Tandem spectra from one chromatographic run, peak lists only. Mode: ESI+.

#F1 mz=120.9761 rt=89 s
strong (>30%): 102.9690 84.9590
medium (5-30%): 102.0114
weak (<5%): 85.1155

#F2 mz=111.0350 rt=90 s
strong (>30%): 100.0260 97.9424 97.0257 95.0119 88.0207

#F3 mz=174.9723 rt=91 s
strong (>30%): 174.9692
medium (5-30%): 158.0105

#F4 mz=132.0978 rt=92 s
strong (>30%): 132.1001
medium (5-30%): 113.9631 86.0948

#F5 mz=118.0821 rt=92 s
strong (>30%): 118.0856
medium (5-30%): 102.0524 94.9429
weak (<5%): 88.0224

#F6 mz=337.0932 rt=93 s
strong (>30%): 335.2130 327.1348 324.2361 309.1651 299.9027 299.1172 277.2130 272.8799 247.0921 166.0885 129.0900
medium (5-30%): 326.7125 324.7481 323.6715 282.9601 152.1272

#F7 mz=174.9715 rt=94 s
strong (>30%): 165.0039 158.0054 157.9667 156.9745 156.9560 138.9590 106.9960 97.0106
medium (5-30%): 94.1177

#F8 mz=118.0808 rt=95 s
strong (>30%): 118.0865
medium (5-30%): 118.1179 118.0475

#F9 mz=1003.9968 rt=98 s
strong (>30%): 944.0039
medium (5-30%): 946.0385 945.9828 944.9789 944.1134 925.5451 917.5948 915.0261 905.9312 873.7709 855.8771 855.1492 814.6730 753.3060 677.9704 660.8574 622.0364 495.0956 389.0124 82.9380

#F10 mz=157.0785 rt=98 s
strong (>30%): 143.9834 139.9569 113.9494 84.9583

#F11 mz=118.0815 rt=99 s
strong (>30%): 118.0846
medium (5-30%): 100.0720 86.0319 84.9564

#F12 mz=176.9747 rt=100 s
strong (>30%): 159.9674 158.9668 150.0108 144.0532 141.9604 131.0688 131.0350
medium (5-30%): 161.1152 142.9909 124.9993 113.9633

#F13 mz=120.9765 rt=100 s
strong (>30%): 102.9699 84.9611
medium (5-30%): 120.9772 102.0325

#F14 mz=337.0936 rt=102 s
strong (>30%): 335.1803 326.9008 311.1888 310.9182 310.8589 308.9162 308.8826 304.9047 262.9097 203.9135 117.0895
medium (5-30%): 295.0346 150.8643

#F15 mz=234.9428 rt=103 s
strong (>30%): 218.9414 216.9507 212.0874
medium (5-30%): 206.2261 137.0764 109.0140

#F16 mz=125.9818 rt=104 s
strong (>30%): 107.0291 98.9994 97.0151 84.9586
weak (<5%): 107.1450

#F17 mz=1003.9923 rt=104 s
strong (>30%): 943.9936
medium (5-30%): 944.9859 944.1284 909.0731 899.6235 891.9117 830.6949 820.6296 817.2502 789.9807 744.1414 724.6349 677.9793 621.9285 574.6796
weak (<5%): 956.2139

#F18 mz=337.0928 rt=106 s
strong (>30%): 335.1661 220.8804 140.0652
medium (5-30%): 306.0544 239.2856 137.8438

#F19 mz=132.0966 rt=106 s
strong (>30%): 86.1063
medium (5-30%): 113.9571

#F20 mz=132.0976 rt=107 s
strong (>30%): 113.9594 86.0948
medium (5-30%): 109.0074 86.9801

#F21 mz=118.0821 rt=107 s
strong (>30%): 118.0858

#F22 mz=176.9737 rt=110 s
strong (>30%): 159.9733 159.0029 158.9677 158.0016 141.9564 141.0865 133.9751 124.9996 124.9739 107.0092 101.0643

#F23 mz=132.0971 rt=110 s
strong (>30%): 132.0996
medium (5-30%): 86.0949

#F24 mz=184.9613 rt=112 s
strong (>30%): 166.9515 166.0929 162.0045 161.9667 160.9661 133.9726 126.0213 112.9452
medium (5-30%): 143.9871

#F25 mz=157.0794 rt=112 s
strong (>30%): 155.0634 133.9770 106.9615 102.9678 96.0901

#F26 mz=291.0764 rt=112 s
strong (>30%): 273.8879 207.0656 165.0539 160.0609 139.0394 129.0683 123.0437
medium (5-30%): 274.9164 272.9122 272.0671 271.9284 254.9158 249.1851 239.0605 232.9152 199.0737 189.0569 179.0683 166.0595 161.0577 124.0462

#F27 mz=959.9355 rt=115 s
strong (>30%): 957.9409 940.9826 882.7722 825.9603 789.9868 773.0699 746.3942 699.1628 655.7477 636.2338 622.0496 574.8459 516.4838 452.9461 265.1917
medium (5-30%): 894.6674 690.9288 589.2017 517.0936

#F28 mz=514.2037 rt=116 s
strong (>30%): 454.5078 235.0920 183.1082 148.0585
medium (5-30%): 496.7167 469.9940 457.8164 432.9392 428.8566 418.1806 401.1602 377.1538 361.3690 330.3754 328.1112 265.9858 254.8720 236.0855 209.0757 196.0821 130.0520 122.0713

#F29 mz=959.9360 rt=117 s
strong (>30%): 958.0010 830.6747 811.0432 602.5654 593.2534 582.9070 499.9318 390.8147 291.0823
medium (5-30%): 583.9432 538.7079 340.0906

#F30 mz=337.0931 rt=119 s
strong (>30%): 335.1670
medium (5-30%): 335.2161 321.1839 308.9002 300.8923 238.8692 182.0544 173.0758 169.0448 152.0517 87.0537
weak (<5%): 334.9225

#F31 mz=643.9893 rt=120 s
strong (>30%): 634.1324 625.0978 615.6541 579.9473 571.0012 567.4916 550.9261 545.2557 507.2260 501.9515 497.8775 488.7319 478.3368 454.2191 433.9481 394.8941 352.8662 342.8925 291.0750 177.0026 140.0457
medium (5-30%): 257.0524

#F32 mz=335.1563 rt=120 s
strong (>30%): 333.2393 324.8825 300.2030 299.2286 277.9644 262.9577 242.0471 214.1888
medium (5-30%): 333.2047 299.9014 247.1616 137.0070

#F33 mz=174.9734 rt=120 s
strong (>30%): 157.9999 151.9464 144.0517 138.9630 97.9955

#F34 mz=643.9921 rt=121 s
strong (>30%): 641.1186 640.2013 628.9476 597.1213 576.3688 572.7651 558.4884 554.7141 535.7524 497.4223 447.7066 429.1541 400.9370 397.9803 366.9301 352.9339 340.8974 282.1078 269.9283 225.9298
medium (5-30%): 493.5436 367.3164

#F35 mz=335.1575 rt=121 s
strong (>30%): 318.9783 316.1313 252.1130 183.0337 129.1005
medium (5-30%): 207.0538 119.8501

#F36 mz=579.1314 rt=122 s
strong (>30%): 495.0651 465.9425 428.1084 427.1030 291.0842 289.0712 275.0544 272.0587 247.0664 215.0335 163.0408 139.0374 136.0530
medium (5-30%): 562.0284 525.6164 517.9646 424.1820 399.8499 271.0654 269.0462 203.0702 177.0538

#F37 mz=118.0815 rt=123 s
strong (>30%): 100.0234
medium (5-30%): 98.9827

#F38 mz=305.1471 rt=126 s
strong (>30%): 137.0582
medium (5-30%): 303.0841 281.9175 279.0771 268.9584 237.0855 234.0813
weak (<5%): 277.2135

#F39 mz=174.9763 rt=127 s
strong (>30%): 157.1189 156.9806 156.9593 134.9726 132.0343 115.0338 96.9955

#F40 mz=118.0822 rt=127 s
strong (>30%): 118.0844
medium (5-30%): 100.0251

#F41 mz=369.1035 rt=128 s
strong (>30%): 369.1063 351.2450 321.1293 176.9023
medium (5-30%): 367.1147 367.0583 330.8859 327.0053 323.1131 317.0054 295.8719 279.8633 277.8570 268.9406 234.0683 201.0568

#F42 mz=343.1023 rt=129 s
strong (>30%): 341.1216 327.0956 315.0431 313.2168 303.0316 278.9007 269.9140 189.0567 185.0805 163.0742 117.0937
medium (5-30%): 304.9666

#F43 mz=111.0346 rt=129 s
strong (>30%): 108.0211 100.0314 99.0122 97.0289 88.0215

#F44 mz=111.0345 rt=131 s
strong (>30%): 103.8956 100.0314 97.0242 79.0164
medium (5-30%): 99.0095

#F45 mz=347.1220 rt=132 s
strong (>30%): 185.0805
medium (5-30%): 329.1336 320.9077 308.8683 298.0684 186.0836 170.0552 153.0572 127.0897 116.9842
weak (<5%): 318.2041 250.9396 135.1198

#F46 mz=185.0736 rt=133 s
strong (>30%): 185.0774 162.0030
medium (5-30%): 174.9874 166.9531 160.9635 125.0552 110.0344
weak (<5%): 175.1339 113.8915

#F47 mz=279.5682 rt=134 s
strong (>30%): 268.0683 259.0630
medium (5-30%): 277.0760 259.2085 241.0488 233.0693 229.0308 220.0242 219.0600 204.8708 204.0830 203.0185 201.0092 187.0384 185.0750 180.9940 171.1465 170.0523 167.0291 162.0076 123.1165 101.0581

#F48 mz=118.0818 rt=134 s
strong (>30%): 109.0317

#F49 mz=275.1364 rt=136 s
strong (>30%): 253.0784 249.0984 248.9348 244.1412 227.0945 213.1139 178.1959 170.0645
medium (5-30%): 239.2313 142.1643

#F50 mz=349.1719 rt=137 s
strong (>30%): 185.0803
medium (5-30%): 347.2287 331.9559 329.9875 329.2361 294.8715 291.0153 276.1255 265.1230 251.1023 242.1804 220.0221 211.0760 209.1225 188.0816 186.0809 185.1245 127.0389

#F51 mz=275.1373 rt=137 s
strong (>30%): 258.9239 257.2454 257.0518 252.9650 250.9332 247.0923 234.9497 230.9327 216.9361 199.9358 196.0017 185.0784 139.0584 97.1039
medium (5-30%): 244.8442 148.8284 145.8580

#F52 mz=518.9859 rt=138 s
strong (>30%): 517.1427 510.0016 508.5114 507.5066 485.3515 460.5125 422.1446 395.4819 384.9000 368.8827 366.9483
medium (5-30%): 498.4976 477.9333 454.9433 422.8199 337.0846 321.9217 262.1414 256.9714 206.9962 161.0421 137.0918

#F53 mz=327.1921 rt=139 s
strong (>30%): 325.1526 319.1389 290.8948 289.0635 282.8623 252.9473 247.1044 242.9003 237.2157 229.1541 226.0969 221.1354 178.1156 177.1097 159.1352 140.1166 133.1082 133.0822 89.0773 89.0564
medium (5-30%): 319.2545 315.9438

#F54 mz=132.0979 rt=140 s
strong (>30%): 113.9673 86.0910
medium (5-30%): 118.0116

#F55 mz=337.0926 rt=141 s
strong (>30%): 335.2147 327.0649 320.9736 292.9671 274.8875 254.8808 211.1241 123.1152
medium (5-30%): 298.3276 253.1993

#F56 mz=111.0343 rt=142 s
strong (>30%): 99.5324 98.5095 90.5292
medium (5-30%): 97.0271 96.0066 89.5049

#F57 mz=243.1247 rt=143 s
strong (>30%): 202.0942 199.1756 197.1317 181.0846 150.9813 140.1118 132.0983
medium (5-30%): 230.0332

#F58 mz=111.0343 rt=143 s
strong (>30%): 91.0267 88.0212 79.0163
medium (5-30%): 87.0039 79.1096

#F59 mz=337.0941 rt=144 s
strong (>30%): 335.2558 327.3809 313.0765 310.9099 309.0292 308.9093 290.9040 272.8932 261.0647 260.0412 235.0958 115.0759
medium (5-30%): 324.1153 259.8847 218.1688

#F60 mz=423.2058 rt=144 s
strong (>30%): 421.1732 394.2284 393.0997 355.9858 313.9404 312.0523 310.2285 308.9420 283.1001 269.0503 263.0941 259.0215 249.8968 163.0564 123.0476 120.1063
medium (5-30%): 410.0279 195.0766

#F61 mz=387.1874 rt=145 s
strong (>30%): 385.2231 384.7706 371.2227 312.8958 254.9450 236.8886 225.1579 208.1466 207.1375 165.1307 163.1057 114.0613 95.0820
medium (5-30%): 377.2293 369.3082 368.9676 368.8726 327.1072 319.9572 309.9744 225.1110 149.0961

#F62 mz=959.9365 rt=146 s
strong (>30%): 958.1147 948.6887 922.0180 902.0037 848.4850 842.4212 830.0937 806.6135 801.9950 777.1015 765.4481 764.6273 690.9341 481.7673 312.9992 311.0528 271.0809 261.0731 237.0556
medium (5-30%): 854.7490 272.3275 81.0995

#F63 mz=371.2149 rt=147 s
strong (>30%): 332.2079 327.0908 323.1642 295.1985 177.1118 133.0829
medium (5-30%): 369.2200 352.8991 351.8565 335.2108 333.8395 323.9428 311.0470 306.8404 288.8964 285.0219 283.2103 283.1612 239.1459 236.8588 147.1161 89.0861

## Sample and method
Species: Homo sapiens
Instrument: maXis
Clinical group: healthy
Method: C18 reverse phase, ESI positive, maXis
Extract: ethanol-water 1:1
Material: facial skin swab
Data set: Shiseido skin samples
Accession: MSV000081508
